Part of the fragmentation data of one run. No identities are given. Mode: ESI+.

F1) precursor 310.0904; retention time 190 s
293.123 52
291.105 100
280.749 73
275.121 57
245.092 61
243.105 50
239.074 46
237.025 44
211.080 46
167.066 58
155.072 44
139.054 45
123.118 51
101.058 47

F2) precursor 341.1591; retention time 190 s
341.159 100
319.187 32
311.081 25
305.156 25
291.103 26
245.065 26
239.065 29
203.118 25
196.003 26
184.107 26
166.048 25
163.077 33
146.098 36
135.120 30

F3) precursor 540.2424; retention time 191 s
538.134 52
537.903 58
509.011 49
475.193 65
331.155 70
327.178 55
313.143 53
263.087 61
243.192 55
211.137 52
211.094 56
195.086 54
177.091 100
128.047 54

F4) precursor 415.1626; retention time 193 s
415.167 100
398.226 42
283.145 37
263.079 75
249.149 33
242.074 34
227.061 33
226.111 37
205.101 34
197.050 35
185.071 32
179.042 46
167.072 35
163.039 44

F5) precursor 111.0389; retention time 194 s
99.014 92
89.871 17
83.060 100

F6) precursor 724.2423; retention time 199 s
707.367 55
687.236 44
648.276 50
589.135 54
489.346 45
478.214 55
423.186 48
412.220 43
369.095 43
367.176 47
343.036 44
271.094 49
181.052 100
173.131 54

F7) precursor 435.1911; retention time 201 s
435.192 64
417.149 34
355.121 40
255.102 32
226.088 34
217.153 36
215.075 42
210.113 32
181.048 71
173.062 36
167.107 37
167.066 100
127.073 40
103.056 42

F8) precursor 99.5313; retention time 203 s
99.529 53
97.027 94
79.018 100

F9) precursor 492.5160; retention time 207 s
484.765 36
448.987 36
333.131 35
298.178 37
279.147 39
279.079 35
233.063 43
228.157 39
224.104 39
223.114 36
181.061 35
132.102 100
123.047 34
99.085 38

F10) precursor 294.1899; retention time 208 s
289.192 57
280.213 51
277.155 91
263.166 70
241.144 100
235.101 65
234.196 56
229.164 54
203.133 57
201.992 53
185.139 59
150.046 83
121.037 60
85.104 60

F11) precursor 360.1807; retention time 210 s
343.161 32
325.200 40
313.245 31
291.199 54
231.143 28
201.137 28
181.048 29
169.077 31
167.105 27
167.070 45
163.077 100
149.095 31
137.063 33
105.033 83

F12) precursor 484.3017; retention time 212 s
484.302 100
481.253 17
480.533 18
431.127 17
366.198 17
342.723 19
337.115 19
309.117 18
304.032 23
266.115 23
266.073 27
207.147 17
147.116 17
137.059 22

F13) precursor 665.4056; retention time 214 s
663.314 78
550.126 70
531.161 100
527.279 64
517.198 62
394.708 74
388.257 61
351.210 94
327.199 64
324.136 60
263.169 62
257.141 58
239.151 72
162.063 62

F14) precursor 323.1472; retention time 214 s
323.147 100
316.373 33
307.215 15
277.183 16
276.161 13
275.124 11
223.096 11
199.143 15
195.107 12
183.089 13
165.053 16
160.987 15
105.066 12
102.092 14

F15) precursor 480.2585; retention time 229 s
466.239 25
462.328 26
451.125 30
444.273 29
423.161 26
284.174 24
283.168 100
230.149 23
177.113 34
166.158 24
137.101 24
137.056 29
133.092 24
127.039 27

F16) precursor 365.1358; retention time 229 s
365.135 100
363.208 26
331.199 28
269.055 30
251.189 26
239.089 29
209.126 32
203.127 30
200.107 33
185.128 27
183.100 27
139.112 24
111.081 30
85.028 25

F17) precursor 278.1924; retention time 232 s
278.194 55
231.091 47
217.162 53
217.097 44
215.061 46
210.906 51
204.101 55
199.107 70
196.181 58
191.124 47
149.021 100
117.070 50
107.088 44
91.056 70

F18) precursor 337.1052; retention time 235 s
337.110 100
335.184 21
319.287 24
314.234 22
303.239 22
279.212 26
233.157 19
217.077 23
194.126 24
181.120 21
173.128 28
144.106 20
135.081 20
121.103 25

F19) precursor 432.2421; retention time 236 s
432.242 100
397.198 42
382.155 50
381.242 45
368.230 43
311.224 52
297.129 42
295.094 52
293.205 47
282.149 45
276.174 43
232.098 48
166.094 55
116.068 61

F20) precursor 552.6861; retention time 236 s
546.662 58
541.316 75
429.239 60
327.113 58
305.153 57
265.173 70
250.308 58
243.150 59
230.150 58
221.141 58
131.070 65
121.070 73
102.053 53
89.059 100

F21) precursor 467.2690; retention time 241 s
467.269 100
465.255 38
432.238 31
377.093 30
349.168 38
272.913 31
228.145 37
227.120 30
213.115 30
211.143 29
189.093 33
140.067 47
111.043 34
107.049 37

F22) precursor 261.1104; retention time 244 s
261.113 100
256.075 6
243.238 12
220.095 19
218.059 18
207.136 12
207.101 18
202.162 22
201.134 32
200.991 17
176.096 16
143.108 28
136.120 21
117.055 23

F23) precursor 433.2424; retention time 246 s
379.281 33
371.144 31
365.285 38
311.223 70
294.217 42
293.211 100
260.991 41
229.149 32
227.135 38
200.118 34
197.123 37
166.131 32
140.068 36
139.109 56

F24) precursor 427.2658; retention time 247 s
427.265 100
408.153 39
374.272 25
357.252 25
276.128 31
273.179 33
273.071 25
230.174 30
229.110 29
220.110 26
163.110 30
139.114 25
121.096 28
113.061 29

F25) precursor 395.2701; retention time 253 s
393.271 45
378.167 43
345.213 59
297.222 42
296.235 42
295.097 48
225.935 48
211.091 49
158.082 52
153.098 57
133.101 41
119.094 43
118.084 100
93.078 49

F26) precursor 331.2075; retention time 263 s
331.212 41
316.062 33
289.957 28
264.952 31
259.169 28
255.102 24
252.173 33
251.160 34
196.044 25
167.069 27
149.897 37
149.144 26
149.061 100
137.136 32

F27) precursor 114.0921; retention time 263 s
114.093 100
96.965 16
96.090 7

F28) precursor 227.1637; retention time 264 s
218.111 64
212.138 44
211.146 50
209.163 28
195.066 37
187.119 54
180.145 50
177.126 45
169.066 55
149.062 100
140.047 38
137.022 47
119.088 30

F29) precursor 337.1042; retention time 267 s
337.109 100
335.333 44
319.219 47
289.131 42
266.998 45
259.169 62
249.105 54
243.092 50
223.126 50
219.082 51
164.997 55
109.074 38
105.072 41
101.062 61

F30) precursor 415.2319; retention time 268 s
415.238 100
402.108 45
353.191 38
279.228 55
266.865 49
227.153 51
227.129 82
220.051 45
171.081 43
165.124 47
147.119 43
125.095 67
108.089 41
97.100 46

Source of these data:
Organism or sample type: Homo sapiens
MS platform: maXis
Time: week 9
Clinical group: healthy
Method: C18 positive ESI, maXis Q-TOF
Treatment: personal products resumed
Material: skin swab, Foot
Title: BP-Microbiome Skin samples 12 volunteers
